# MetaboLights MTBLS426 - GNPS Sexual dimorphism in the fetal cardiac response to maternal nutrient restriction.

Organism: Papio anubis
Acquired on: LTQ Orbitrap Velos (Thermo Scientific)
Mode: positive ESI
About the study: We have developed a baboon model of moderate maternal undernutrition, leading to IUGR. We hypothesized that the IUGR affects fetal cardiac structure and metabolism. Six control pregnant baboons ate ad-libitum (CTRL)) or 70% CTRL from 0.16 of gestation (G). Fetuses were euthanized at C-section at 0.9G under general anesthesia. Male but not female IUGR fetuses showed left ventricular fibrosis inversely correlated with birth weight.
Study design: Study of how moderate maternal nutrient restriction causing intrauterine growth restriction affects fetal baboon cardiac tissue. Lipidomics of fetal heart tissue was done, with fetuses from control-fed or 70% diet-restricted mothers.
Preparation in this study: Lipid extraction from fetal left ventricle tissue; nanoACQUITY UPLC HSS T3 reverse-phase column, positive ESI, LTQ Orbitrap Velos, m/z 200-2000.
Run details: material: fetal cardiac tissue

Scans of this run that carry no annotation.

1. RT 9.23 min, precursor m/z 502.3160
493.441=10
485.323=17
484.370=74
482.524=11
481.401=20
479.316=13
475.420=14
457.264=100
442.537=22
439.393=27
435.145=21
415.245=34
408.461=10
373.284=17
361.431=69
360.368=12
359.385=14
323.247=10
302.207=17
249.252=14
245.270=14
189.112=16

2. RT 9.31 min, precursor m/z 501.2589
492.489=11
484.417=53
483.427=47
471.858=8
469.400=6
459.409=16
455.338=16
454.555=10
449.680=9
444.974=11
443.031=7
442.198=7
441.363=6
439.498=11
371.376=10
360.412=100
359.385=10
323.179=6
268.294=8
267.182=13
186.186=7
116.082=13

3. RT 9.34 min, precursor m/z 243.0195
225.164=56
218.942=57
216.886=25
201.167=32
200.934=91
199.951=26
199.147=47
185.131=31
178.052=20
159.020=25
155.118=24
143.088=23
102.092=35
98.975=100

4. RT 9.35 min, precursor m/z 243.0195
229.771=2
227.250=3
226.157=4
225.085=100
219.250=3
217.094=5
202.035=5
201.141=24
199.124=9
197.184=7
185.026=6
183.138=7
173.178=5
143.060=7
137.127=4
116.970=3

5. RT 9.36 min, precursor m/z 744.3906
744.390=15
697.389=2
399.211=4
373.196=100
333.166=7
326.196=13
202.107=12
184.073=14
125.096=14
123.117=13

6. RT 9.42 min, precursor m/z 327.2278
309.228=6
295.194=100
267.148=3
255.173=15
250.957=10
207.166=3
133.097=2

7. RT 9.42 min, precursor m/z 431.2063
395.290=7
384.144=7
322.748=7
266.307=6
217.127=10
215.060=6
210.950=23
208.953=29
189.788=7
131.970=6
98.984=100

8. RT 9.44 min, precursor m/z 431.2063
422.350=12
414.341=27
413.248=99
409.712=15
395.396=34
386.292=14
383.735=8
375.153=13
373.123=8
371.139=25
367.405=8
360.808=8
343.103=10
320.971=52
320.193=16
318.975=28
311.306=24
297.162=100
279.206=14
209.047=19
119.127=9
116.932=8

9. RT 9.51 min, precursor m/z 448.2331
439.690=14
432.267=7
431.301=20
430.260=18
426.126=3
425.402=3
424.722=3
416.448=5
403.439=6
402.729=3
393.226=5
392.211=100
391.306=18
385.252=3
355.747=7
355.061=4
346.830=5
311.387=3
297.306=3
289.091=3
149.087=3
142.127=3

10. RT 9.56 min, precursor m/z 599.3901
499.433=87
467.451=31
459.450=9
385.347=28
302.223=31
298.839=4
298.233=100
242.150=4
216.137=81
202.086=4
184.138=69
166.206=6
159.028=5

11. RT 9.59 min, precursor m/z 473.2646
463.796=85
456.464=38
455.234=100
447.714=17
434.461=20
429.269=18
417.298=22
415.366=37
413.117=19
402.472=34
401.290=24
385.212=18
373.344=81
369.316=18
361.153=23
357.098=21
342.781=19
340.289=21
337.281=18
209.944=26
200.185=18
119.015=22

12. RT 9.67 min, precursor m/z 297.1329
281.180=3
280.295=3
279.177=100
269.157=4
265.227=8
261.220=13
256.014=2
255.141=9
251.152=4
243.146=3
237.210=4
233.207=8
195.053=5
183.049=3
151.102=9
132.999=33
129.157=4

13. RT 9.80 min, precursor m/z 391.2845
382.771=4
375.066=3
374.369=6
373.322=15
359.323=7
349.211=8
348.177=2
331.020=2
316.019=3
293.182=4
279.197=68
270.279=3
263.290=3
261.037=17
251.289=3
249.018=4
209.033=2
185.048=3
167.070=22
148.971=100
113.075=18
71.094=9

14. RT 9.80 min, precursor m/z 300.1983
300.199=54
276.970=100
258.997=35
258.960=37
250.154=58
245.148=7
245.055=4
240.987=42
230.138=9
216.123=24
202.107=9
193.139=61
165.106=6
160.043=5
159.066=7
143.094=32
123.117=21

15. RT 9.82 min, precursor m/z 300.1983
291.262=6
283.257=52
282.246=25
279.175=7
277.904=5
277.003=44
259.981=11
259.067=100
257.838=3
255.065=7
253.084=4
250.290=84
247.119=4
242.183=4
240.927=18
234.270=3
230.018=3
222.218=4
216.168=3
193.194=68
159.197=3
135.161=7

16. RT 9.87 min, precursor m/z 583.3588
565.442=2
553.578=2
522.259=7
451.468=19
395.427=3
369.301=66
298.302=5
286.229=3
216.127=55
168.073=100
159.019=5

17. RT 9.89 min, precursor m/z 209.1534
193.079=14
191.174=100
189.998=19
181.067=25
173.187=8
168.050=16
167.131=6
165.063=14
159.089=15
153.072=6
152.112=4
151.125=15
149.168=10
135.005=24
126.887=7
125.106=10
99.018=3
95.036=10

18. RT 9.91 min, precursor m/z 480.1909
463.303=100
461.499=6
458.970=3
448.159=2
436.812=2
435.703=4
422.252=2
421.475=2
420.172=4
419.286=9
417.982=3
413.655=4
408.117=2
404.040=2
362.126=2

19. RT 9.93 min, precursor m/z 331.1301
314.260=4
313.374=10
301.227=6
295.360=6
289.218=5
276.152=3
275.075=100
271.265=7
267.260=3
255.018=2
253.083=6
237.226=4
231.131=34
227.037=7
213.213=3
211.193=3
181.114=9
175.091=54
169.138=7
139.133=10
101.042=4
84.097=3

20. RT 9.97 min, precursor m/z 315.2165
298.369=15
297.317=100
283.194=13
273.212=22
271.135=7
269.172=23
255.228=15
245.285=12
241.264=7
239.258=13
234.201=5
219.239=5
216.005=5
213.188=19
189.245=4
187.147=94
173.196=5
171.186=6
169.130=6
124.971=4
109.142=15
97.125=37

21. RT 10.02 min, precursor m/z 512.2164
504.214=11
503.574=36
495.326=100
493.998=14
481.759=15
480.361=7
477.565=7
476.358=7
468.083=14
465.508=9
453.304=9
452.285=6
450.848=12
444.692=11
439.470=6
399.887=12
398.951=13
384.179=9
309.303=5
226.876=5
211.126=5
184.069=7

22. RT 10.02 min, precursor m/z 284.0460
284.046=7
261.030=38
260.047=2
252.115=9
243.020=100
242.036=4
225.009=36

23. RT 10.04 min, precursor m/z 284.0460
267.220=51
261.091=24
259.732=3
258.277=4
252.141=28
249.087=4
248.047=2
246.979=2
244.113=4
243.091=100
242.285=17
240.151=3
238.180=4
225.983=7
225.024=68
224.093=36
220.119=8
196.123=2
185.933=7
168.072=5
167.077=5
123.972=4

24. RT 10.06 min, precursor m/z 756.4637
738.639=5
729.856=3
709.593=15
697.676=3
696.770=7
664.140=13
656.511=78
616.490=7
585.524=5
573.619=5
486.441=3
467.392=17
455.317=91
399.303=6
385.346=43
374.296=7
373.269=100
367.238=4
326.248=5
316.282=3
202.007=3
184.093=23

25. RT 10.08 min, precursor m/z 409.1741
400.374=9
392.188=11
391.308=100
386.746=11
384.035=4
383.424=6
380.908=14
368.145=11
367.049=15
365.272=8
357.055=19
352.389=8
350.128=4
349.282=26
324.937=5
308.125=12
307.174=5
294.113=11
266.969=8
263.082=15
239.974=4
233.262=5

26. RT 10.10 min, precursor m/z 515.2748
507.012=89
506.199=100
498.412=45
497.299=20
493.955=12
459.978=12
455.327=39
449.012=22
446.684=10
444.134=28
441.177=10
426.407=14
422.871=27
421.857=50
416.286=16
414.853=87
413.319=11
384.926=26
361.276=13
325.131=12
202.120=11
143.010=9

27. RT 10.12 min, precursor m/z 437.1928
420.517=4
419.469=100
415.175=11
414.428=6
413.779=5
409.484=4
405.295=10
396.214=9
393.377=11
392.131=8
378.197=7
377.352=18
375.669=13
337.388=7
329.785=8
325.070=7
303.317=13
291.325=4
277.276=5
266.832=6
241.182=8
136.971=7

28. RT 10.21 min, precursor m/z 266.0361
261.031=40
243.020=100
225.010=38
224.979=83
223.978=29
213.869=4
200.254=4
181.153=4
109.897=4

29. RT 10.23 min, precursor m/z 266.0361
260.924=9
249.215=5
244.205=9
243.063=67
241.203=3
233.270=2
230.192=7
225.999=6
225.047=100
208.178=2
207.190=4
206.158=3
205.251=3
151.072=3
81.106=2

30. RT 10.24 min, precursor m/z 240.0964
240.095=100
223.051=4
222.085=57
221.091=3
209.054=52
205.042=8
195.057=18
194.073=2
191.043=4
181.170=7
181.059=33
179.062=3
179.026=8
177.047=4
167.025=2
165.028=5
154.023=4
127.012=24
125.015=8
116.985=2
100.111=2
98.975=27

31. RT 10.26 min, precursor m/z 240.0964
235.081=9
223.088=30
222.090=100
209.052=34
208.063=2
205.189=3
204.186=11
198.999=8
197.086=4
195.215=12
183.151=4
181.086=25
180.185=12
177.082=6
168.163=3
155.071=3
152.143=5
149.177=9
100.139=4

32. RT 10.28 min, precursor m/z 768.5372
759.637=4
750.499=7
707.628=3
673.251=2
670.638=4
669.822=3
668.604=21
628.364=5
627.573=50
585.423=29
468.434=10
467.404=100
411.477=2
385.277=37
367.250=2
302.244=10
184.094=31

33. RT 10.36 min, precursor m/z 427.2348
418.709=12
410.409=12
409.236=28
391.292=6
385.271=8
376.841=4
369.209=4
368.166=18
367.190=34
362.316=5
334.743=10
334.108=20
315.250=20
295.163=5
287.926=6
287.267=24
269.230=100
251.178=6
214.112=5
185.240=6
129.146=16
111.045=10

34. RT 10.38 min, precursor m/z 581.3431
572.267=5
564.415=13
563.567=17
537.269=7
520.986=6
514.612=7
499.509=8
489.183=20
488.270=100
483.652=9
481.492=8
463.352=12
459.140=9
441.381=23
434.176=5
420.346=6
407.192=6
384.295=19
381.284=10
298.222=23
284.231=18
202.088=30

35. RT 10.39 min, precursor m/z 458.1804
427.946=3
398.255=3
387.107=100
369.096=33
350.402=3
318.290=3
252.857=3
216.993=3
203.072=6
197.054=3
197.046=3
196.788=3
149.023=19
120.089=4
119.085=11
110.138=3

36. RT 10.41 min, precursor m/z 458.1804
449.228=3
441.234=100
387.189=9
369.121=12

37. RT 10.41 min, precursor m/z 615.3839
615.384=100
591.745=1
526.449=1
483.339=1
427.280=1
401.264=42
396.456=1
371.231=3
370.901=1
361.235=1
319.358=1
298.199=2
246.133=2
216.123=30
200.164=8
171.961=1
156.138=1
133.086=2
123.117=8

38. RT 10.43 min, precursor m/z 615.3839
598.601=3
597.577=9
595.693=3
593.190=3
581.716=4
572.378=17
571.004=5
483.498=6
453.055=3
429.404=6
402.378=8
401.335=100
371.327=6
325.934=3
314.390=3
305.990=3
298.343=4
235.183=3
230.169=4
216.089=31
200.213=12
177.171=5

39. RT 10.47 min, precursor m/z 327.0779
327.078=100
295.201=14
284.997=8
284.959=1
268.011=1
266.987=1
255.170=19
243.021=1
241.155=1
233.039=1
225.011=1
174.992=2
153.069=1
133.086=1
105.033=4
98.984=4

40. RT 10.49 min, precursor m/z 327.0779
310.350=2
309.136=22
297.182=4
295.240=100
285.978=4
284.983=2
284.144=4
271.108=3
269.333=3
268.216=3
267.124=10
256.089=2
255.133=64
253.188=4
251.022=29
211.115=2
201.059=4
181.158=2
177.187=2
175.037=4
105.049=2

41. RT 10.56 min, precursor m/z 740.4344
740.431=36
693.434=3
569.346=3
455.270=2
451.315=4
399.211=2
395.253=2
373.197=45
369.238=25
326.195=4
202.107=6
184.074=5
168.138=100
125.096=6
123.117=5

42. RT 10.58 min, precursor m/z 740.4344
723.596=10
722.534=21
720.209=4
708.323=4
693.542=30
679.253=5
609.447=3
599.584=17
573.441=6
569.484=21
551.508=3
527.556=9
451.483=48
424.417=3
373.208=100
369.310=54
326.322=11
244.056=8
216.048=3
202.156=5
183.983=3
168.009=34

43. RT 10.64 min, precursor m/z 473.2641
464.999=31
463.920=27
456.512=61
455.271=100
445.422=38
443.909=22
437.392=33
434.277=22
431.219=56
428.977=53
413.369=41
402.089=18
397.332=18
391.147=53
355.356=18
353.156=34
347.736=31
323.201=25
277.224=20
267.324=28
247.180=22
138.140=28

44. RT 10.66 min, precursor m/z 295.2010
286.006=4
278.253=4
277.164=100
267.120=4
265.275=16
259.233=10
254.162=3
253.256=5
249.180=8
239.222=10
235.165=6
223.150=55
222.099=5
195.111=7
193.189=3
179.120=4
159.121=7
157.175=3
151.092=3
145.083=6
137.059=5
96.950=20

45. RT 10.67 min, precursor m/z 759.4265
759.416=7
499.302=4
495.365=2
493.089=3
344.207=6
298.199=6
246.833=2
216.123=22
185.076=13
184.073=100
133.087=3
123.116=2
106.119=2
106.090=2

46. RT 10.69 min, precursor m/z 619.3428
619.337=40
602.397=6
587.318=9
473.518=6
419.231=20
413.863=6
405.222=40
393.336=6
374.244=6
373.194=10
311.734=5
267.860=6
216.123=45
207.922=5
207.789=5
202.107=100
191.190=5
184.072=26
161.937=6
136.052=11
123.117=29
92.937=6

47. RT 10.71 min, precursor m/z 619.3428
601.601=25
600.762=9
588.448=10
587.450=13
584.388=24
583.483=100
576.366=12
575.507=14
559.194=14
557.434=9
556.429=12
551.866=15
528.356=12
501.578=13
458.538=12
420.518=11
419.270=40
405.280=97
335.229=12
216.128=44
202.066=44
183.924=28

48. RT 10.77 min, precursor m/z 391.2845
383.013=4
382.201=3
374.254=4
373.405=14
365.183=4
359.175=2
355.661=3
349.371=4
347.168=5
343.782=2
333.249=4
305.709=3
279.140=79
278.251=5
261.035=20
243.174=2
189.193=3
167.055=25
149.905=2
148.979=100
113.103=20
71.055=17

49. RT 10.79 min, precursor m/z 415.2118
406.045=3
397.325=14
392.748=3
379.409=3
370.316=2
295.203=16
277.197=6
251.227=2
247.155=3
133.102=4
127.039=3
118.983=100

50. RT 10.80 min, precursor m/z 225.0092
225.009=100
220.020=4
219.945=4
219.020=3
208.060=11
207.174=6
207.138=3
201.935=4
201.009=6
197.097=2
183.997=3
166.957=57
165.127=3
151.112=4
146.853=2
142.099=2
114.152=2
113.096=2
105.033=4

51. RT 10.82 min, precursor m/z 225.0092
208.096=59
207.128=100
202.014=30
197.099=21
193.213=19
189.208=16
184.225=27
183.095=7
181.131=2
179.141=37
169.100=8
168.050=5
166.942=3
161.034=6
155.015=5
151.136=30
149.087=6
138.868=5
137.173=3
123.086=12
113.084=3
82.999=9

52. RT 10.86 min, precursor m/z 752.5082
752.505=84
569.341=5
459.742=2
451.316=11
385.269=16
369.239=3
361.272=2
302.193=3
284.193=2
261.054=2
230.155=2
184.169=4
184.074=10
168.138=100
123.117=3
102.091=19

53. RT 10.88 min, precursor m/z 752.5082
735.681=11
734.782=54
720.432=14
717.375=8
709.109=10
702.657=7
695.222=19
693.636=13
691.733=7
684.209=16
610.512=6
599.588=9
570.307=11
569.466=15
550.486=11
467.430=17
451.396=100
392.389=42
385.447=34
361.171=15
185.166=6
168.081=82

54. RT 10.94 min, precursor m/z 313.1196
296.311=4
295.271=48
285.268=4
284.187=4
272.189=6
271.300=48
269.117=7
267.232=6
257.138=100
255.160=6
253.147=34
239.157=8
237.264=3
227.119=5
211.132=4
197.093=4
193.212=3
181.091=5
175.074=13
151.099=3
111.075=3
83.104=18

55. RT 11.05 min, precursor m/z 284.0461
284.046=7
261.030=38
260.045=2
244.022=2
243.020=100
242.036=4
225.009=40

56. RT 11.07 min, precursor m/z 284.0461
267.093=39
266.216=82
262.095=10
261.243=27
258.084=5
253.944=4
252.258=4
243.061=100
242.249=59
240.054=5
238.215=10
227.160=5
226.147=10
225.098=66
224.162=41
223.022=11
182.886=3
177.184=4
165.112=4
152.115=3
124.856=3
88.012=3

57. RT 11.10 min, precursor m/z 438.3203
432.784=11
421.396=100
420.290=18
397.112=5
393.918=15
385.415=7
379.756=16
361.289=10
338.353=22
298.324=18
259.774=8
253.104=11
241.231=13
217.199=39
213.139=17
207.191=5
161.173=11
149.033=6
145.126=11
136.940=5
136.004=5
128.901=13

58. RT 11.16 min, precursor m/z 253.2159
235.215=100
217.275=26
212.090=4
211.067=6
207.214=14
197.239=7
196.174=6
195.006=9
194.231=2
169.155=3
167.021=6
165.045=3
153.168=7
151.196=10
143.087=2
139.151=6
137.143=7
135.150=4
121.090=4
97.079=3
71.066=2

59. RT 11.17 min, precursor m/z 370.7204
312.224=14
311.221=100
255.160=5
241.144=4
209.190=23
191.179=17
185.123=5
144.102=9
135.117=5

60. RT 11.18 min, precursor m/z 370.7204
355.214=9
353.308=9
352.342=6
343.316=4
339.284=2
318.354=2
312.252=29
311.272=100
283.321=2
269.273=4
268.335=2
255.275=6
241.168=6
227.185=5
210.137=3
209.142=24
185.178=9
157.061=3
144.113=3
135.029=4
85.040=20
